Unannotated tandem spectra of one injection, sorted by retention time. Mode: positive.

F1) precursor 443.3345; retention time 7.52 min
**large [> 50 %]** 443.334
**small [≤ 15 %]** 142.090; 149.098; 153.090; 157.098; 160.101; 194.165; 229.075; 237.081; 264.269; 309.257; 316.158; 323.202; 339.199; 375.702; 395.686; 397.218; 410.785

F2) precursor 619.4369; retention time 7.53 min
**large [> 50 %]** 619.437
**medium [15–50 %]** 560.316
**small [≤ 15 %]** 135.115; 142.081; 165.167; 181.099; 206.058; 269.106; 282.287; 323.179; 335.259; 390.320; 393.240; 493.761; 504.218; 517.737; 605.403; 608.408

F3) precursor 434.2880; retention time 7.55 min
**large [> 50 %]** 434.289
**small [≤ 15 %]** 138.990; 158.965; 169.037; 199.149; 205.105; 216.050; 238.177; 257.030; 265.133; 271.190; 343.184; 345.004; 352.281; 369.303; 399.334; 404.273; 432.269

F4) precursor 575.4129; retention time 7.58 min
**large [> 50 %]** 575.411
**medium [15–50 %]** 573.391
**small [≤ 15 %]** 150.066; 151.073; 178.090; 215.147; 237.084; 295.115; 296.113; 336.138; 341.130; 401.105; 413.298; 426.214; 456.219; 533.751; 541.348; 564.824

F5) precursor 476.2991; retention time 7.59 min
**large [> 50 %]** 476.300
**small [≤ 15 %]** 133.101; 176.070; 252.119; 253.123; 254.118; 256.172; 293.226; 307.907; 309.074; 349.171; 367.202; 377.261; 418.261; 424.213; 429.390; 430.219; 474.331

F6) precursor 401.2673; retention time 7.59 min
**large [> 50 %]** 399.308; 401.267
**small [≤ 15 %]** 111.085; 135.122; 149.093; 154.089; 158.012; 161.089; 215.094; 228.160; 257.184; 258.135; 263.884; 267.144; 317.125; 356.063; 362.266; 366.276

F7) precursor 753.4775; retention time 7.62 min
**large [> 50 %]** 753.478
**medium [15–50 %]** 626.378
**small [≤ 15 %]** 234.109; 288.158; 355.286; 361.225; 369.297; 390.262; 415.255; 418.269; 418.292; 529.327; 530.338; 626.307; 627.379; 628.378; 629.394; 639.415

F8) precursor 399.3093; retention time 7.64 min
**large [> 50 %]** 399.309
**small [≤ 15 %]** 109.105; 115.055; 121.060; 138.093; 161.138; 175.149; 180.131; 201.097; 215.145; 265.099; 303.204; 331.157; 335.307; 357.222; 379.137; 384.071; 394.793

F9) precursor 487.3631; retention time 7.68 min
**large [> 50 %]** 487.359
**small [≤ 15 %]** 128.982; 140.045; 196.168; 221.147; 322.246; 335.080; 350.262; 367.152; 372.254; 390.187; 392.313; 411.689; 417.895; 442.187; 457.271; 473.294; 484.345

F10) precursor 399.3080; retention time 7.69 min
**large [> 50 %]** 399.310
**medium [15–50 %]** 378.301; 379.304
**small [≤ 15 %]** 109.101; 131.081; 138.023; 147.116; 159.080; 208.206; 231.080; 248.129; 265.108; 265.186; 327.261; 357.154; 357.205; 360.713; 397.325

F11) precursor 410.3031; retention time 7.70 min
**large [> 50 %]** 410.304
**small [≤ 15 %]** 130.997; 133.101; 251.095; 260.096; 293.168; 329.242; 336.715; 341.178; 341.678; 367.237; 378.277; 381.675; 390.297; 392.230; 392.337; 408.244; 408.293

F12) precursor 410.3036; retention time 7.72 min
**large [> 50 %]** 410.304
**small [≤ 15 %]** 125.090; 133.087; 195.122; 207.028; 217.119; 278.180; 285.188; 287.080; 295.162; 325.194; 331.791; 341.233; 364.093; 385.319; 389.711; 391.344; 408.278

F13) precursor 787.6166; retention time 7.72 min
**large [> 50 %]** 418.294
**medium [15–50 %]** 392.314; 419.297
**small [≤ 15 %]** 262.178; 390.263; 393.317; 420.296

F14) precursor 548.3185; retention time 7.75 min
**large [> 50 %]** 548.319
**medium [15–50 %]** 176.067; 241.104; 338.157
**small [≤ 15 %]** 136.118; 162.013; 174.065; 239.046; 295.115; 296.140; 330.207; 339.160; 364.172; 460.964; 478.258; 545.387; 546.297; 546.373

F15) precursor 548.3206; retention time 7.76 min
**large [> 50 %]** 548.318
**medium [15–50 %]** 241.105; 338.157
**small [≤ 15 %]** 176.070; 177.079; 242.109; 243.106; 269.101; 295.116; 330.205; 336.141; 339.160; 394.184; 546.304

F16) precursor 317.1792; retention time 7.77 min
**large [> 50 %]** 317.179
**medium [15–50 %]** 168.096
**small [≤ 15 %]** 133.032; 139.149; 140.151; 151.151; 161.127; 173.029; 185.133; 187.153; 191.034; 202.103; 237.108; 262.228; 267.137; 277.157; 279.101; 315.222

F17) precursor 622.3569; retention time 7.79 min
**large [> 50 %]** 478.205; 622.357
**medium [15–50 %]** 338.157; 341.181; 347.195; 479.207
**small [≤ 15 %]** 176.069; 241.106; 295.115; 336.142; 342.185; 480.212

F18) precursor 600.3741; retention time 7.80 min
**large [> 50 %]** 323.197
**medium [15–50 %]** 324.202; 583.364; 600.374
**small [≤ 15 %]** 159.095; 191.105; 238.109; 306.177; 316.179; 325.204; 336.196; 364.260; 438.211; 439.210; 456.234; 566.371; 567.374; 582.367

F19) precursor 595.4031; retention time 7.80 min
**large [> 50 %]** 317.178
**medium [15–50 %]** 318.183; 335.192; 478.210
**small [≤ 15 %]** 135.125; 203.146; 207.151; 226.965; 295.117; 336.141; 336.191; 338.159; 342.189; 423.171; 459.169; 585.819; 592.369; 595.396

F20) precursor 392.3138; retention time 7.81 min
**large [> 50 %]** 262.179; 390.263; 392.313
**small [≤ 15 %]** 133.085; 166.086; 192.139; 195.125; 221.178; 222.115; 236.165; 250.127; 250.177; 261.160; 263.180; 323.198; 374.303; 375.304; 378.304

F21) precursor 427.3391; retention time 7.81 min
**large [> 50 %]** 427.342
**small [≤ 15 %]** 123.114; 135.120; 221.088; 225.128; 229.111; 243.132; 259.134; 262.145; 317.178; 329.168; 333.203; 347.264; 355.178; 357.202; 371.176; 383.225; 409.314

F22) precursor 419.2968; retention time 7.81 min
**large [> 50 %]** 419.296
**medium [15–50 %]** 121.054; 159.078; 166.084; 172.125; 179.000; 221.194; 247.165; 303.172; 316.810; 323.198; 333.159; 341.179; 347.178; 374.311; 399.327; 403.921; 417.316

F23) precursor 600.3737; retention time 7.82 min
**large [> 50 %]** 323.197
**medium [15–50 %]** 142.086; 324.199; 582.371
**small [≤ 15 %]** 153.085; 155.088; 187.105; 191.182; 257.215; 270.155; 289.174; 302.144; 402.266; 426.270; 461.328; 550.755; 566.371; 597.377

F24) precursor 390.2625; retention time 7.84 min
**large [> 50 %]** 390.263
**medium [15–50 %]** 262.178; 323.196
**small [≤ 15 %]** 143.027; 165.088; 169.101; 176.073; 221.177; 231.179; 238.204; 250.176; 269.076; 303.191; 308.186; 317.174; 345.181; 349.227; 370.179

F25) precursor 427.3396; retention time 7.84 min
**large [> 50 %]** 427.340
**small [≤ 15 %]** 143.100; 158.957; 201.049; 227.115; 242.980; 273.171; 295.141; 368.271; 371.313; 377.216; 388.180; 393.329; 405.754; 406.304; 411.076; 425.324; 425.809

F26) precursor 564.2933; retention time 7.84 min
**large [> 50 %]** 564.293
**small [≤ 15 %]** 51.906; 157.183; 159.000; 207.176; 221.102; 282.194; 282.744; 285.170; 287.319; 341.185; 350.268; 389.283; 398.161; 464.462; 519.024; 561.323; 562.323

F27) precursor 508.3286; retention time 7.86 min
**large [> 50 %]** 508.327
**small [≤ 15 %]** 95.084; 109.101; 111.081; 149.141; 166.084; 171.110; 179.181; 187.099; 276.225; 279.232; 280.227; 300.145; 302.161; 303.165; 438.236; 446.461; 505.321

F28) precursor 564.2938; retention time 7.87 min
**large [> 50 %]** 564.295
**small [≤ 15 %]** 164.109; 203.176; 242.258; 286.129; 295.130; 334.155; 335.141; 350.266; 355.169; 421.748; 459.922; 503.341; 507.305; 514.589; 520.303; 561.329; 562.282

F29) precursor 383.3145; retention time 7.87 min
**large [> 50 %]** 383.314
**small [≤ 15 %]** 142.076; 144.102; 217.084; 225.127; 228.133; 257.084; 273.179; 274.183; 301.217; 303.192; 307.278; 317.188; 335.236; 347.793; 368.129; 378.039; 381.219

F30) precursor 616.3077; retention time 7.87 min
**large [> 50 %]** 548.319
**medium [15–50 %]** 176.067; 324.143; 549.322
**small [≤ 15 %]** 227.088; 228.093; 325.146; 341.180; 550.324

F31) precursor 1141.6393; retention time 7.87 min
**large [> 50 %]** 548.319
**medium [15–50 %]** 549.323; 616.308; 617.310
**small [≤ 15 %]** 227.094; 550.322; 618.315; 622.357

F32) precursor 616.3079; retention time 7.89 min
**large [> 50 %]** 548.316
**medium [15–50 %]** 227.091; 324.141; 549.321
**small [≤ 15 %]** 93.894; 176.067; 177.069; 281.100; 308.217; 325.142; 334.172; 341.175; 345.236; 347.199; 380.161; 550.319; 596.389

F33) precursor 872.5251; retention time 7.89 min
**large [> 50 %]** 548.321
**medium [15–50 %]** 549.322
**small [≤ 15 %]** 196.196; 199.069; 324.143; 325.138; 327.223; 348.195; 406.740; 465.164; 478.379; 529.123; 550.321; 569.243; 620.151; 644.296; 697.419; 872.514

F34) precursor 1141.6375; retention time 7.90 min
**large [> 50 %]** 548.318
**medium [15–50 %]** 549.323; 616.309
**small [≤ 15 %]** 185.081; 207.147; 212.138; 226.948; 251.040; 450.211; 478.230; 549.429; 550.321; 559.046; 616.376; 617.311; 622.347; 704.359; 1073.669

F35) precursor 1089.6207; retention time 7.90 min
**large [> 50 %]** 564.291
**medium [15–50 %]** 548.317; 565.292; 566.290
**small [≤ 15 %]** 167.103; 183.142; 227.150; 263.098; 336.176; 370.224; 468.234; 470.183; 549.208; 549.319; 560.320; 840.486

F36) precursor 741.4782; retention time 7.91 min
**large [> 50 %]** 614.373; 741.474
**medium [15–50 %]** 615.374; 628.391
**small [≤ 15 %]** 189.101; 250.910; 253.078; 277.143; 281.103; 290.170; 417.287; 430.936; 517.307; 563.369; 599.142; 602.274; 737.451; 739.485

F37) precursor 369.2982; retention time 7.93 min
**large [> 50 %]** 369.299
**small [≤ 15 %]** 84.106; 142.086; 174.175; 220.144; 240.205; 256.268; 278.966; 301.211; 303.193; 320.679; 322.253; 334.275; 350.269; 351.272; 363.375; 367.228; 367.675

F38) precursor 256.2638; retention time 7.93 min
**large [> 50 %]** 256.264
**small [≤ 15 %]** 109.115; 121.997; 123.111; 130.123; 158.145; 163.150; 175.987; 187.153; 197.019; 213.923; 218.200; 238.041

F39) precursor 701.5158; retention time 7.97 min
**large [> 50 %]** 701.520
**small [≤ 15 %]** 133.064; 226.962; 260.109; 303.207; 336.908; 342.189; 359.245; 366.181; 384.219; 487.308; 550.293; 619.872; 621.354; 657.400; 698.405; 699.369; 699.427

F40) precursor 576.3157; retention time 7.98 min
**large [> 50 %]** 576.316
**small [≤ 15 %]** 188.077; 223.088; 226.957; 230.073; 241.105; 252.126; 295.113; 325.270; 336.142; 337.141; 354.148; 376.209; 392.165; 448.195; 449.197; 506.714; 573.378

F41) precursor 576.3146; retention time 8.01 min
**large [> 50 %]** 576.315
**medium [15–50 %]** 336.142
**small [≤ 15 %]** 176.997; 192.068; 226.956; 241.101; 242.109; 261.169; 295.117; 317.178; 337.143; 354.153; 380.130; 381.328; 408.175; 420.203; 448.197; 573.367

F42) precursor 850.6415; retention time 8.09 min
**large [> 50 %]** 383.317; 490.316
**medium [15–50 %]** 384.322; 491.321
**small [≤ 15 %]** 122.076; 175.115; 253.149; 303.083; 350.269; 432.726; 449.319; 492.316; 516.241; 530.309; 533.366; 720.439; 770.448; 797.975

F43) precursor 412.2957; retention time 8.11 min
**large [> 50 %]** 376.317
**medium [15–50 %]** 299.199; 377.323; 412.298
**small [≤ 15 %]** 114.058; 131.120; 133.092; 162.894; 167.053; 213.129; 264.247; 285.152; 288.163; 293.179; 347.197; 347.838; 378.333; 393.322

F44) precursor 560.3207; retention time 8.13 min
**large [> 50 %]** 560.322
**small [≤ 15 %]** 138.057; 145.103; 147.088; 241.104; 295.114; 322.704; 336.147; 338.156; 350.268; 351.276; 360.214; 362.231; 474.284; 490.319; 491.322; 557.360; 558.346

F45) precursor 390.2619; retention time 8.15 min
**large [> 50 %]** 390.263
**medium [15–50 %]** 319.300; 336.327
**small [≤ 15 %]** 102.113; 140.154; 141.127; 147.118; 151.114; 176.992; 221.227; 295.200; 323.199; 330.256; 331.697; 350.274; 350.758; 354.337; 387.370

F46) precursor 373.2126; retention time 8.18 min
**large [> 50 %]** 373.211
**medium [15–50 %]** 288.205
**small [≤ 15 %]** 89.125; 109.101; 190.100; 221.869; 237.148; 247.173; 248.138; 286.186; 304.684; 309.046; 338.307; 349.171; 350.753; 371.159; 371.253; 371.309

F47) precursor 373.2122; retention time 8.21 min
**large [> 50 %]** 373.213
**small [≤ 15 %]** 124.056; 131.010; 173.136; 179.105; 190.171; 207.207; 219.138; 249.145; 265.104; 281.251; 288.197; 329.196; 330.700; 357.249; 370.295; 371.161; 371.250

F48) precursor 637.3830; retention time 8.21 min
**large [> 50 %]** 413.205; 637.381
**medium [15–50 %]** 316.151; 462.279
**small [≤ 15 %]** 176.070; 194.092; 304.257; 317.155; 344.215; 353.262; 414.206; 444.272; 466.337; 469.230; 521.329; 549.255; 634.450; 635.427

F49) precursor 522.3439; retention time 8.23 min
**large [> 50 %]** 522.343
**small [≤ 15 %]** 95.082; 123.076; 139.112; 144.085; 150.093; 208.175; 295.134; 304.226; 316.177; 327.210; 359.723; 385.143; 434.134; 463.215; 508.334; 520.322; 520.712

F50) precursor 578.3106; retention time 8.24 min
**large [> 50 %]** 578.309
**small [≤ 15 %]** 133.103; 159.080; 192.051; 257.991; 274.187; 373.214; 396.209; 429.761; 433.325; 464.203; 492.236; 509.175; 519.242; 535.218; 537.241; 545.113; 575.392

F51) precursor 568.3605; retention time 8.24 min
**large [> 50 %]** 565.342; 568.359
**medium [15–50 %]** 316.172; 340.160; 428.128; 522.344; 523.342; 564.339; 566.349
**small [≤ 15 %]** 179.151; 228.036; 243.118; 274.026; 296.136; 338.155; 339.161; 344.184; 362.925

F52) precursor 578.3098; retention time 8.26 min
**large [> 50 %]** 578.311
**small [≤ 15 %]** 192.040; 197.103; 237.115; 257.030; 275.200; 276.019; 316.180; 492.245; 519.233; 522.340; 523.333; 553.242; 563.407; 568.321; 569.831; 575.326; 575.397

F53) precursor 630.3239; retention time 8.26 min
**large [> 50 %]** 562.336
**medium [15–50 %]** 176.068; 241.105; 338.158; 563.338
**small [≤ 15 %]** 339.158; 394.179; 564.345

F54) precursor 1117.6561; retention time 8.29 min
**large [> 50 %]** 578.308
**medium [15–50 %]** 579.313
**small [≤ 15 %]** 580.311

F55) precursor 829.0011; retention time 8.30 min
**large [> 50 %]** 559.328; 559.829
**medium [15–50 %]** 560.331
**small [≤ 15 %]** 475.750; 560.830; 561.323; 829.002

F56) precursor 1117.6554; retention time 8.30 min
**large [> 50 %]** 578.310
**medium [15–50 %]** 579.312
**small [≤ 15 %]** 580.309

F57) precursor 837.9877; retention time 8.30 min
**large [> 50 %]** 522.339
**medium [15–50 %]** 154.088; 372.096; 374.084; 428.111; 430.117; 444.130; 523.344; 524.347; 562.331; 567.312; 567.811; 568.313; 568.818; 569.311; 569.815; 571.320
**small [≤ 15 %]** 540.347

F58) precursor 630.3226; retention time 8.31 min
**large [> 50 %]** 562.336
**medium [15–50 %]** 338.155; 563.339
**small [≤ 15 %]** 176.068; 241.105; 339.161; 564.339

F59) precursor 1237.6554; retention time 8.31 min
**large [> 50 %]** 562.335
**medium [15–50 %]** 563.337
**small [≤ 15 %]** 564.342; 1101.669; 1102.678

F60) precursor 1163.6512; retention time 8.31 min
**large [> 50 %]** 562.335
**medium [15–50 %]** 563.338; 624.307; 630.322
**small [≤ 15 %]** 625.309

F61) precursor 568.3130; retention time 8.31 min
**large [> 50 %]** 565.343
**medium [15–50 %]** 340.163; 341.164; 564.337; 566.344
**small [≤ 15 %]** 176.071; 241.102; 242.108; 243.106; 274.018; 298.113; 338.155; 339.161; 428.124; 522.341; 523.341; 566.280; 568.315

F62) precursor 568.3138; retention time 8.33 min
**large [> 50 %]** 565.343
**medium [15–50 %]** 241.101; 564.345; 566.349; 568.315
**small [≤ 15 %]** 149.101; 176.085; 207.169; 242.105; 243.113; 317.069; 338.158; 339.164; 340.165; 341.173; 480.299; 563.337; 565.413

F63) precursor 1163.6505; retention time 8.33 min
**large [> 50 %]** 562.335
**medium [15–50 %]** 563.340; 630.322
**small [≤ 15 %]** 314.088; 315.101; 316.113; 338.159; 353.238; 563.438; 564.339; 620.295; 624.314; 625.315; 626.327; 631.328; 631.367; 946.085

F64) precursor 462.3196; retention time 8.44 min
**large [> 50 %]** 462.321
**medium [15–50 %]** 391.268
**small [≤ 15 %]** 166.059; 166.093; 185.128; 222.122; 256.954; 276.145; 290.150; 299.173; 303.166; 374.265; 385.159; 390.261; 426.373; 427.755; 443.352; 447.283

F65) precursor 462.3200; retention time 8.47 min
**large [> 50 %]** 462.320
**medium [15–50 %]** 441.377
**small [≤ 15 %]** 125.092; 133.101; 135.119; 149.134; 164.070; 166.084; 284.858; 288.158; 350.208; 374.266; 390.262; 391.275; 442.379; 442.451; 443.385; 459.377

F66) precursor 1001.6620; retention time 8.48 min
**large [> 50 %]** 562.336
**medium [15–50 %]** 563.341; 564.345
**small [≤ 15 %]** 338.161; 504.329; 521.310

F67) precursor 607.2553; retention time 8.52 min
**large [> 50 %]** 607.253
**medium [15–50 %]** 547.234
**small [≤ 15 %]** 179.140; 322.246; 364.168; 448.255; 476.213; 478.189; 486.216; 489.220; 531.244; 535.243; 546.321; 548.228; 548.268; 578.806; 582.787; 605.426

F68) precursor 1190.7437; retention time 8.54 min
**large [> 50 %]** 651.397
**medium [15–50 %]** 562.335; 652.399
**small [≤ 15 %]** 563.339; 653.406

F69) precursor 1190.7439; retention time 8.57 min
**large [> 50 %]** 651.398
**medium [15–50 %]** 562.335; 652.400
**small [≤ 15 %]** 563.338; 653.403

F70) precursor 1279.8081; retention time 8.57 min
**large [> 50 %]** 651.398
**medium [15–50 %]** 652.400
**small [≤ 15 %]** 653.405

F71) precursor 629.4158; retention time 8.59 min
**large [> 50 %]** 611.405; 612.409
**medium [15–50 %]** 562.333
**small [≤ 15 %]** 148.112; 179.181; 194.118; 195.123; 276.232; 304.226; 405.240; 418.292; 563.329; 613.410

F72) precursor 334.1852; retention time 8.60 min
**large [> 50 %]** 334.185
**medium [15–50 %]** 325.684
**small [≤ 15 %]** 109.105; 138.033; 162.949; 175.030; 189.099; 232.071; 268.107; 283.127; 292.149; 317.192; 325.178; 325.268; 325.778; 326.180; 326.749; 332.196

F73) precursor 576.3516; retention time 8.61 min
**large [> 50 %]** 576.351
**medium [15–50 %]** 352.175
**small [≤ 15 %]** 161.090; 176.071; 222.112; 255.064; 255.119; 309.128; 335.207; 344.219; 350.162; 353.179; 354.177; 406.760; 425.418; 548.311; 564.888; 574.325

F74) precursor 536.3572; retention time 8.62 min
**large [> 50 %]** 522.343
**medium [15–50 %]** 536.356
**small [≤ 15 %]** 109.103; 115.072; 140.078; 158.112; 179.180; 207.173; 266.210; 289.929; 314.156; 320.230; 330.177; 375.112; 488.287; 504.315; 521.102; 523.346

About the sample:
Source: Cyanobacteria
Acquired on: maXis
Preparation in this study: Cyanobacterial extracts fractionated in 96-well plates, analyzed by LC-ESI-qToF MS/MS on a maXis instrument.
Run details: method: LC-ESI-qToF MS/MS, maXis
Dataset: Cyanobacteria
